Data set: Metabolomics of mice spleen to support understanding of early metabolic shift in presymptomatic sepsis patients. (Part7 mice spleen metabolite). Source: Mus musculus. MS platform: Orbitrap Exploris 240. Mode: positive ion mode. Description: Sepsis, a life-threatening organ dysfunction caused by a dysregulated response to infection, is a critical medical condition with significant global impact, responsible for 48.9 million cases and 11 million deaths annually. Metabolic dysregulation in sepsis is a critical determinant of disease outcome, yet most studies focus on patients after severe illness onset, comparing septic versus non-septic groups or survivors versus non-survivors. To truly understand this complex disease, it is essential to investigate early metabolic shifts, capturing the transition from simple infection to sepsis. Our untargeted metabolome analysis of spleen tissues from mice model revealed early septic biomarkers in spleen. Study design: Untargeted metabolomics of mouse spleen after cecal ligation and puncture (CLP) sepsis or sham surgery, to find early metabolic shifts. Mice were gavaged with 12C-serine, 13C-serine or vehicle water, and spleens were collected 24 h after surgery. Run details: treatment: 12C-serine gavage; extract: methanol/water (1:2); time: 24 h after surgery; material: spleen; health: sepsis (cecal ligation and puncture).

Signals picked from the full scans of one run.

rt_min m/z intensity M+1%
5.51 825.229 2.8e5 54
5.52 219.134 2.6e6 -
5.52 402.271 1.3e6 20
5.52 157.110 1.2e6 -
5.52 196.118 1.2e6 -
5.52 387.272 7.7e5 -
5.52 156.104 6.4e5 -
5.52 640.378 6.1e5 60
5.52 748.242 4.8e5 -
5.52 325.148 4.7e5 -
5.52 748.042 4.5e5 -
5.52 137.087 4.5e5 -
5.52 690.884 4.1e5 81
5.52 788.208 4.0e5 -
5.52 748.443 4.0e5 -
5.52 825.479 3.8e5 -
5.52 778.373 3.7e5 -
5.52 357.250 3.5e5 -
5.52 570.666 3.4e5 93
5.52 748.642 3.4e5 -
5.52 644.301 3.1e5 -
5.52 934.801 2.9e5 69
5.52 344.182 2.6e5 -
5.52 935.051 2.6e5 -
5.53 485.188 2.4e6 -
5.53 81.033 1.2e6 -
5.53 281.053 1.0e6 -
5.53 117.055 1.0e6 -
5.53 563.005 8.1e5 101
5.53 99.044 6.6e5 -
5.53 296.194 5.1e5 -
5.53 126.118 4.4e5 -
5.53 286.176 4.2e5 -
5.53 556.346 3.3e5 -
5.53 343.022 3.2e5 -
5.53 359.228 3.1e5 -
5.53 187.108 3.0e5 -
5.53 788.458 3.0e5 -
5.54 232.154 2.2e6 -
5.54 276.155 6.2e5 -
5.54 359.240 6.1e5 -
5.54 318.202 5.3e5 -
5.54 298.137 4.9e5 -
5.54 689.346 4.4e5 -
5.54 429.731 3.8e5 -
5.54 710.424 3.3e5 -
5.55 251.106 2.0e6 -
5.55 227.139 1.2e6 -
5.55 171.113 1.2e6 -
5.55 255.131 1.2e6 -
5.55 282.142 6.1e5 -
5.55 408.177 6.0e5 -
5.55 389.251 5.6e5 -
5.55 268.127 5.5e5 -
5.55 509.314 5.4e5 86
5.55 403.230 5.3e5 -
5.55 682.052 2.6e5 122
5.55 710.627 2.6e5 -
5.56 565.675 2.2e6 76
5.56 134.081 1.8e6 -
5.56 474.304 8.6e5 -
5.56 421.256 7.3e5 -
5.56 157.097 6.2e5 -
5.56 848.009 5.5e5 110
5.56 512.775 4.7e5 -
5.56 317.182 4.7e5 -
5.56 676.387 4.4e5 112
5.56 209.102 3.2e5 -
5.56 334.198 2.7e5 -
5.56 330.166 2.6e5 -
5.57 149.060 2.4e6 11
5.57 188.068 2.4e6 -
5.57 697.327 2.2e6 -
5.57 566.654 1.8e6 84
5.57 406.680 1.5e6 32
5.57 131.049 1.3e6 -
5.57 266.011 1.3e6 -
5.57 699.362 1.3e6 31
5.57 550.163 1.1e6 -
5.57 246.145 1.1e6 -
5.57 385.085 9.8e5 -
5.57 373.208 8.0e5 23
5.57 103.054 6.9e5 -
5.57 634.336 6.1e5 74
5.57 549.155 4.9e5 -
5.57 714.236 4.3e5 -
5.57 107.049 2.7e5 -
5.58 350.184 2.3e6 30
5.58 349.167 2.0e6 35
5.58 373.256 1.6e6 -
5.58 436.256 1.5e6 -
5.58 271.109 1.4e6 -
5.58 247.111 1.2e6 12
5.58 390.214 1.0e6 -
5.58 86.183 5.5e5 -
5.58 86.161 5.4e5 -
5.58 485.308 5.2e5 -
5.58 72.081 5.2e5 -
5.58 639.383 4.9e5 -
5.60 545.810 1.9e6 52
